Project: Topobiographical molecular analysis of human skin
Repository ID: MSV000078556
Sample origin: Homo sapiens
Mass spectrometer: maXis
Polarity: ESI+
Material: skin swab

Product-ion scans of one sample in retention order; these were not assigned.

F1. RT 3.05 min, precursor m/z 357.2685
vs (>50%): 351.200; 340.209
s (20-50%): 348.722; 340.709; 227.176; 349.222; 351.703
m (5-20%): 133.086; 163.074; 177.111; 105.032; 349.724; 243.150; 341.208; 276.158; 155.102; 146.092; 199.123; 188.104; 211.091; 221.140; 196.086; 232.129; 254.141; 274.172; 171.101; 233.068; 189.042

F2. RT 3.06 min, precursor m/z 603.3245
vs (>50%): 415.163; 245.069
s (20-50%): 227.060; 209.047
m (5-20%): 416.165; 263.081; 417.162; 365.130; 265.144; 228.062; 433.176; 205.093; 225.046; 211.089; 127.092; 558.521
w (<5%): 554.314; 395.200; 481.027; 417.253; 548.119; 240.925; 588.449; 358.114; 373.123; 122.066; 342.154; 361.131

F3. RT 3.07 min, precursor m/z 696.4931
vs (>50%): 679.407; 680.414
s (20-50%): 511.222; 177.112; 381.145; 681.417; 512.224; 353.213
m (5-20%): 394.194; 136.076; 441.269; 133.086; 227.055; 410.226; 387.151; 154.961; 636.315; 337.108; 293.145; 517.234; 542.010; 609.598; 187.135; 197.085; 604.513; 689.766; 221.138; 247.150

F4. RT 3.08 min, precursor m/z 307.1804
vs (>50%): 181.091; 305.134; 215.092; 303.076; 200.823; 151.072; 210.125; 234.147; 134.067; 204.139; 152.042; 156.074; 179.172; 262.189; 282.078; 139.044; 187.148; 261.098; 173.098; 197.138; 117.066; 127.050; 167.108; 193.127; 207.136; 219.093; 221.075; 234.997

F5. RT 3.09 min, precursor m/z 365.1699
vs (>50%): 133.086; 155.098
s (20-50%): 124.080; 177.113; 102.067
m (5-20%): 178.121; 134.088; 131.072; 309.213; 363.165; 199.119; 309.166; 125.087; 132.090; 141.112; 146.095; 201.085; 221.137; 121.101; 229.154; 191.126; 209.118; 304.140; 317.151; 160.109; 163.076; 187.066; 274.108

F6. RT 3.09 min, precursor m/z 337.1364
vs (>50%): 174.114; 279.932; 157.022; 335.183; 192.078; 241.043; 277.006; 167.067; 129.093; 179.058; 217.985; 208.113; 215.150; 282.132; 315.140; 317.052; 103.071; 149.087; 319.187; 334.394; 109.098; 135.114; 145.100; 149.017; 149.138; 177.105; 212.096; 252.053

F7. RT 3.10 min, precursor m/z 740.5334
vs (>50%): 723.437
s (20-50%): 724.440; 133.085
m (5-20%): 177.112; 725.442; 309.192; 221.138; 353.217; 441.269; 397.243
w (<5%): 265.163; 635.383; 485.296; 175.098; 178.114; 219.124; 529.314

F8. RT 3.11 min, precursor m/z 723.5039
vs (>50%): 133.086; 177.113
s (20-50%): 221.137; 353.219; 265.164
m (5-20%): 309.194; 397.242; 485.295; 178.118; 175.094; 679.411; 327.200; 529.317; 442.269; 219.120; 266.165; 371.226; 617.373; 459.282; 310.194; 311.205; 441.268; 635.389; 181.051; 131.071; 415.248; 503.305; 134.090

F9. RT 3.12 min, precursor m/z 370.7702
vs (>50%): 362.222; 362.721
s (20-50%): 133.085; 177.110; 221.138
m (5-20%): 210.115; 188.103; 243.151; 265.165; 369.221; 232.128; 340.212; 144.073; 254.139; 199.123; 318.205; 276.152; 287.176; 363.225; 163.074; 185.112
w (<5%): 363.724; 111.076; 266.164; 368.203; 351.201; 239.147; 309.190

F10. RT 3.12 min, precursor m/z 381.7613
vs (>50%): 373.212
s (20-50%): 373.713; 362.222; 370.732
m (5-20%): 133.086; 374.217; 362.725; 177.112; 371.234; 232.131; 188.103; 363.221; 359.184; 189.043; 254.140
w (<5%): 221.139; 233.067; 251.081; 265.162; 240.113; 276.152; 196.089; 210.111; 371.738; 166.090; 243.151; 199.124; 185.112

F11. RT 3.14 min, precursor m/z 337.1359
vs (>50%): 335.184
s (20-50%): 300.197; 120.080; 220.097; 209.066; 288.128; 335.145; 157.094; 192.068; 192.098
m (5-20%): 99.044; 137.058; 141.065; 182.088; 321.158; 145.065; 176.074; 185.113; 193.083; 273.111; 189.089; 239.139; 249.126; 335.236; 242.035; 281.962; 100.993; 118.081

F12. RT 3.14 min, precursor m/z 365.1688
vs (>50%): 363.175; 281.788; 133.056; 107.073; 233.193; 272.996
s (20-50%): 135.053; 248.131; 118.040; 245.116; 277.142; 243.107; 134.095; 153.090; 205.192; 239.123; 331.184; 122.073; 147.033; 150.091; 155.087; 252.982; 167.061; 269.143; 311.160; 322.117; 327.122; 327.260

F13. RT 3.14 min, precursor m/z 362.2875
vs (>50%): 163.076
s (20-50%): 105.032
m (5-20%): 164.078; 133.084; 106.037; 251.202; 308.228; 144.075; 102.073; 280.145; 251.060; 91.057; 124.075; 215.189; 237.132; 242.137; 344.165; 155.098; 192.043; 214.113; 231.128; 309.171; 360.130; 120.053; 165.083; 170.061; 171.944; 213.994

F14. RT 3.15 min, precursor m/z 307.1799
vs (>50%): 291.134
m (5-20%): 292.134; 231.133; 119.084; 179.062; 174.051; 121.095; 193.080; 226.088; 231.105; 151.036; 190.119; 199.066; 221.120; 247.084; 261.240; 145.079; 149.094; 153.940; 265.107; 220.996; 295.092; 116.067; 130.977; 139.091; 171.092; 183.136; 214.043

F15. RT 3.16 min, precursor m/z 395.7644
vs (>50%): 133.086; 384.736; 188.103; 177.113; 210.116; 384.235; 232.129; 254.141; 393.248
s (20-50%): 385.238; 392.747; 166.089; 221.139; 144.077; 351.197; 199.124; 373.210
m (5-20%): 298.169; 276.154; 265.164; 340.705; 393.754; 243.151; 155.099; 178.119; 362.724; 222.143; 394.253

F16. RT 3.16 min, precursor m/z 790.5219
vs (>50%): 786.488; 787.501
s (20-50%): 788.478; 683.375

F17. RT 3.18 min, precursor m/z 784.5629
vs (>50%): 767.461
s (20-50%): 768.465
m (5-20%): 221.141; 769.464; 177.110; 175.092; 309.210; 674.106; 541.182; 136.084; 780.659; 174.054; 255.153; 457.358; 719.388; 207.138; 251.211; 265.163; 272.107; 309.168; 471.179; 536.175; 601.412; 681.664; 782.416; 782.598; 219.124; 241.083

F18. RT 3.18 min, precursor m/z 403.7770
vs (>50%): 395.225
s (20-50%): 392.749; 384.234; 395.726; 393.252
m (5-20%): 188.102; 177.110; 133.085; 384.735; 393.746; 401.119; 401.260; 232.129; 385.241; 298.171; 210.117; 243.151; 396.728; 221.139; 373.718; 396.224
w (<5%): 199.122; 254.140; 306.154; 166.087; 381.192; 178.115; 239.085

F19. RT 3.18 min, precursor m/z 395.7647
vs (>50%): 133.085; 210.116; 144.074; 233.113
s (20-50%): 188.103; 262.163; 393.249; 384.238; 254.140; 185.115; 393.743; 166.088; 121.085; 177.112; 377.340; 385.230; 393.279; 120.080; 384.735; 221.136; 232.127; 276.159; 199.122; 340.221; 179.067; 233.072; 239.145; 235.090

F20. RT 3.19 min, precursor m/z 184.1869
vs (>50%): 127.112; 165.088; 155.050; 112.079; 136.075; 156.069; 111.080; 123.042; 125.059; 165.132; 182.090; 143.996; 97.966; 154.056
s (20-50%): 109.064; 138.033; 131.969; 182.058

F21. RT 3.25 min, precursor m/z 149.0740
vs (>50%): 105.033
m (5-20%): 106.040
w (<5%): 124.051; 133.003; 147.074

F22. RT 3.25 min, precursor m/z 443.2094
vs (>50%): 233.078; 133.086
s (20-50%): 221.138; 177.111; 428.262; 199.124; 265.163
m (5-20%): 234.081; 243.153; 436.771; 155.098; 353.214; 239.151; 397.242; 428.761; 144.078; 437.273; 146.094; 223.149; 309.190; 195.123
w (<5%): 230.150; 287.179; 441.262; 406.248; 178.113; 310.191; 235.137

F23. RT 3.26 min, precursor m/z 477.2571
vs (>50%): 297.148; 447.233
s (20-50%): 458.223; 279.138; 447.733; 225.090; 211.078; 277.091
m (5-20%): 315.166; 152.059; 213.100; 448.739; 189.044; 163.028; 179.084; 267.153; 194.074; 448.231; 151.040; 219.082; 268.161; 142.032; 199.077; 233.082; 207.060; 120.080; 250.097; 287.164

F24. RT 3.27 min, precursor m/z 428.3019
vs (>50%): 133.085; 221.138; 177.112; 199.125; 243.151
s (20-50%): 155.099; 265.166; 287.176
m (5-20%): 384.236; 178.115; 406.242; 309.190; 134.088; 124.081; 406.745; 244.151; 283.177; 239.147; 353.217; 200.128; 426.253; 131.068; 371.228; 222.137; 266.171; 102.064; 89.059; 309.691

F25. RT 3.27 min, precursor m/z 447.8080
vs (>50%): 439.251
s (20-50%): 436.775; 439.752; 437.276
m (5-20%): 133.086; 428.259; 445.787; 177.112; 445.286; 437.776; 440.254; 254.142; 428.765; 188.101; 446.289; 221.139; 232.129; 210.117; 166.090
w (<5%): 276.157; 199.126; 392.744; 395.219; 124.080; 265.164; 438.278; 395.726; 309.193

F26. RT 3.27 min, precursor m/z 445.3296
vs (>50%): 436.775; 439.252
s (20-50%): 437.275; 439.753; 133.086; 428.262
m (5-20%): 437.774; 428.761; 177.113; 233.078; 295.696; 232.130; 254.141; 265.167
w (<5%): 166.090; 429.266; 321.119; 440.256; 210.117; 221.139; 277.090; 395.231; 298.169; 328.165; 195.122; 440.752; 276.158; 287.174

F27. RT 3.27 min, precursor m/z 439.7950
vs (>50%): 133.086; 437.277; 177.113; 254.141; 428.261; 436.776; 298.167
s (20-50%): 428.758; 188.102; 221.138; 243.151; 232.129; 210.117; 429.266; 265.163; 437.775; 155.099; 144.075; 166.087; 134.088; 102.068
m (5-20%): 276.151; 437.228; 199.123; 287.174; 429.762; 261.129; 222.142

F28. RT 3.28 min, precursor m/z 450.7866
vs (>50%): 447.763; 439.251; 439.754
s (20-50%): 448.769; 440.253; 448.262; 133.086
m (5-20%): 210.120; 258.166; 289.145; 144.079; 166.091; 276.159; 254.142; 433.240; 449.267; 449.224; 189.106; 255.141; 313.120; 222.147; 221.134; 240.894; 196.112; 446.907; 97.061; 312.150; 324.065

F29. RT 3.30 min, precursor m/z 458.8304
vs (>50%): 450.274; 133.086
s (20-50%): 177.112; 450.775; 221.138; 243.150
m (5-20%): 295.691; 199.123; 210.116; 254.143; 265.164; 274.178; 428.259; 451.276; 309.192; 276.155; 232.129; 406.251; 252.163; 296.193; 287.177; 188.102; 353.220; 317.703; 102.068; 437.277; 134.089; 208.141

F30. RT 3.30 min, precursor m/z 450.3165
vs (>50%): 221.137; 133.086; 177.111; 265.163; 199.124
s (20-50%): 243.150
m (5-20%): 155.098; 287.176; 124.079; 406.246; 102.068; 267.177; 428.257; 131.071; 134.088; 353.220; 283.172; 327.201; 428.760; 397.241; 266.166; 309.192; 175.097; 244.158; 146.091; 190.123
w (<5%): 186.124; 375.229

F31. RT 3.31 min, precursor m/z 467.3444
vs (>50%): 458.787; 461.265
s (20-50%): 459.288
m (5-20%): 461.767; 450.275; 133.085; 459.792; 177.114; 450.774; 232.129
w (<5%): 243.154; 102.067; 276.152; 221.135; 462.263; 240.113; 460.788; 254.140; 451.276; 460.288; 124.078; 320.178; 262.123; 405.762; 309.190; 218.099; 447.229; 465.243

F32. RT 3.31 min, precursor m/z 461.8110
vs (>50%): 458.789; 459.290; 177.112; 133.084; 450.276; 450.774; 232.129; 459.791
s (20-50%): 221.138; 210.116; 254.141; 276.157; 451.275; 243.154; 199.125; 166.091; 265.163
m (5-20%): 251.161; 298.171; 188.103; 439.252; 309.191; 296.689; 102.070; 239.150; 233.135; 134.089; 222.141

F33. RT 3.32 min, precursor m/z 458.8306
vs (>50%): 450.275
s (20-50%): 133.085; 450.775; 177.112
m (5-20%): 451.277; 221.140; 276.156; 414.755; 199.124; 124.080; 265.160; 222.142; 397.243; 428.263; 232.132; 457.330; 295.693; 239.148; 287.177; 210.116; 309.189; 317.703; 287.148; 243.150; 254.144; 245.186; 233.076; 296.185

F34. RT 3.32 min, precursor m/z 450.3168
vs (>50%): 177.112; 221.140; 133.087; 243.151
s (20-50%): 199.125; 155.097; 134.086; 265.163
m (5-20%): 124.084; 117.085; 283.175; 447.206; 428.251; 287.173; 397.231; 222.143; 441.719; 375.851; 309.182; 102.067; 145.096; 448.332; 368.135; 111.073; 164.106; 225.079; 251.177; 281.028

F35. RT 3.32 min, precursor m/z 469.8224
vs (>50%): 458.786; 461.266; 461.765
s (20-50%): 467.298; 459.286; 462.262; 450.271; 188.101; 468.306
m (5-20%): 459.792; 221.136; 177.109; 133.086; 467.803; 254.140; 276.154; 468.268; 467.214; 451.285; 232.128; 199.131; 156.073; 102.064; 199.178; 462.347; 166.089; 237.169; 436.774

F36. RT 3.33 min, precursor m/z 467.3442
vs (>50%): 458.787; 461.264; 459.289
s (20-50%): 461.765; 450.270; 459.788; 133.086; 265.137; 465.243; 449.245
m (5-20%): 465.191; 276.151; 309.196; 460.793; 462.272; 465.114; 277.141; 417.237; 124.082; 274.177; 174.075; 458.128; 244.121; 297.159; 199.126; 210.114; 432.259; 267.134

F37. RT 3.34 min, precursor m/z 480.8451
vs (>50%): 472.286; 472.790; 133.086
s (20-50%): 221.138; 265.165; 177.111; 276.158; 243.151; 232.129; 188.102
m (5-20%): 178.118; 210.116; 295.693; 458.788; 473.798; 298.167; 473.284; 252.175; 266.176; 254.143; 370.232; 450.770; 201.125; 459.300; 166.089; 317.705; 296.195; 321.158

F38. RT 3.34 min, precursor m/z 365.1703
vs (>50%): 251.126; 363.214; 243.103; 309.171; 273.178; 363.176; 206.149
s (20-50%): 344.198; 223.099; 345.202; 161.135; 230.082; 270.008; 349.205; 157.067; 285.132; 97.010; 183.154; 201.096; 223.046; 231.199; 342.897; 148.086; 167.066; 175.092; 252.127; 223.141; 259.180

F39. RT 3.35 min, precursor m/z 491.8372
vs (>50%): 480.798; 483.276; 489.313
s (20-50%): 483.779; 481.301; 489.816; 133.086; 490.315
m (5-20%): 472.290; 481.808; 484.285; 254.140; 232.131; 177.112; 276.152; 221.139; 233.067; 265.162; 144.076; 243.154; 473.289; 472.790; 199.128; 210.116; 155.097; 261.136; 484.784; 131.071

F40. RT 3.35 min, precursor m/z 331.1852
vs (>50%): 149.060
s (20-50%): 105.033; 150.064
m (5-20%): 151.074; 137.061; 287.125; 131.089; 277.183; 295.181; 249.111; 262.127; 273.078; 285.103; 107.088; 163.023; 278.183; 124.075; 143.108; 167.144; 176.119; 256.097; 269.080; 288.213; 101.015; 116.056; 206.993; 255.109; 279.171

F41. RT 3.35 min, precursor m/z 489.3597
vs (>50%): 480.800; 483.276
s (20-50%): 481.302; 483.776; 133.085
m (5-20%): 481.802; 472.290; 177.113; 484.279; 232.129; 254.141; 472.788; 284.137; 233.068; 320.172; 437.279; 317.700; 340.215
w (<5%): 199.124; 295.693; 473.287; 277.097; 482.305; 447.231; 115.076; 397.244; 439.255; 217.138

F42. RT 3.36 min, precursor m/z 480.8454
vs (>50%): 472.285; 133.087; 472.788; 177.112
s (20-50%): 221.138; 243.149; 317.702; 254.144; 232.130; 252.167; 309.187; 230.156; 265.166; 276.154; 479.258; 473.786; 295.690; 124.081; 458.787
m (5-20%): 210.116; 199.126; 188.102; 428.260; 450.775; 473.284; 479.225; 178.118; 166.092

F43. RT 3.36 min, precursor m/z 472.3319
vs (>50%): 221.137; 177.111; 133.085; 199.124
s (20-50%): 265.164; 243.152; 155.098; 428.256; 450.282
m (5-20%): 102.069; 309.191; 331.211; 287.175; 230.147; 461.267; 239.152; 451.281; 353.213; 470.270; 451.167; 462.264; 371.238; 469.424; 152.059; 450.765; 135.077; 158.095; 146.097

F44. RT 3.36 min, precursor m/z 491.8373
vs (>50%): 483.279; 480.801; 489.312; 483.780; 481.306
s (20-50%): 489.813; 472.794; 472.289; 177.113; 221.136
m (5-20%): 133.088; 490.320; 481.806; 484.283; 188.101; 254.148; 210.120; 232.130; 111.075; 331.145; 373.054; 477.327; 259.081; 277.093; 279.169; 490.231; 124.079; 298.197

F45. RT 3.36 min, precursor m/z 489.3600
vs (>50%): 480.800; 481.300
s (20-50%): 483.278; 483.780; 484.285; 472.282; 133.085
m (5-20%): 481.802; 472.792; 482.300; 487.238; 102.065; 391.205; 221.134; 177.112; 265.139; 347.171; 473.184; 480.260; 452.253; 195.083; 485.945; 187.096; 254.145; 311.178; 435.196; 114.922; 143.103

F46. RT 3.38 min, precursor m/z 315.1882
vs (>50%): 149.059; 279.139; 105.033
s (20-50%): 150.064; 211.073
m (5-20%): 280.142; 225.091; 155.107; 175.113; 241.085; 212.078; 237.088; 297.157; 202.085; 106.036; 156.081; 213.096; 130.997; 161.098; 216.184; 291.031; 121.064; 181.067; 192.059; 194.023; 210.111; 95.050; 129.023

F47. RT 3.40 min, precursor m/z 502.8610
vs (>50%): 494.298; 133.087; 221.138; 177.110
s (20-50%): 494.800; 276.154; 254.137; 480.797
m (5-20%): 295.690; 210.116; 459.288; 397.245; 243.152; 436.773; 199.126; 309.188; 265.163; 188.105; 232.127; 361.729; 317.702; 298.171; 102.067; 135.093; 166.085; 252.168; 320.181; 274.175

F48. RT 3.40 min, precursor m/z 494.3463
vs (>50%): 133.086; 177.112; 243.151; 221.138; 265.165
s (20-50%): 199.126; 353.216; 450.270; 472.290
m (5-20%): 397.743; 239.150; 175.096; 309.193; 233.082; 146.095; 475.262; 441.267; 283.165; 213.164; 287.183; 102.066; 244.155; 251.090; 263.136; 297.107; 89.063; 124.082; 187.115

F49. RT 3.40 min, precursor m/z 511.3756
vs (>50%): 502.815; 505.289; 503.309; 505.787
s (20-50%): 133.084; 494.295; 298.164; 503.817; 494.806; 218.098
m (5-20%): 327.207; 177.108; 348.186; 134.085; 509.273; 263.152; 102.065; 146.092; 285.069; 472.297; 497.337; 506.303; 261.085; 283.075; 309.217; 326.108; 337.134; 137.098

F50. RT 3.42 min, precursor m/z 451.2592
vs (>50%): 217.107; 433.206
s (20-50%): 173.081; 261.134; 389.176
m (5-20%): 111.044; 155.071; 434.209; 323.169; 345.155; 451.263; 218.113; 174.084; 262.138; 235.119; 327.142; 449.195; 346.163; 151.043; 127.003; 253.106; 303.101; 429.897; 351.120; 183.103; 209.083; 263.087; 372.186

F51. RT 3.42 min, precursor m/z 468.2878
vs (>50%): 433.206; 217.106
s (20-50%): 323.173; 261.133; 345.150; 434.212; 235.119
m (5-20%): 173.080; 451.210; 111.047; 191.107; 218.113; 389.190; 107.086; 453.167; 132.101; 265.139; 346.158; 74.964; 127.076; 285.199; 352.234; 268.149; 368.128; 417.163; 448.217; 127.106; 156.077
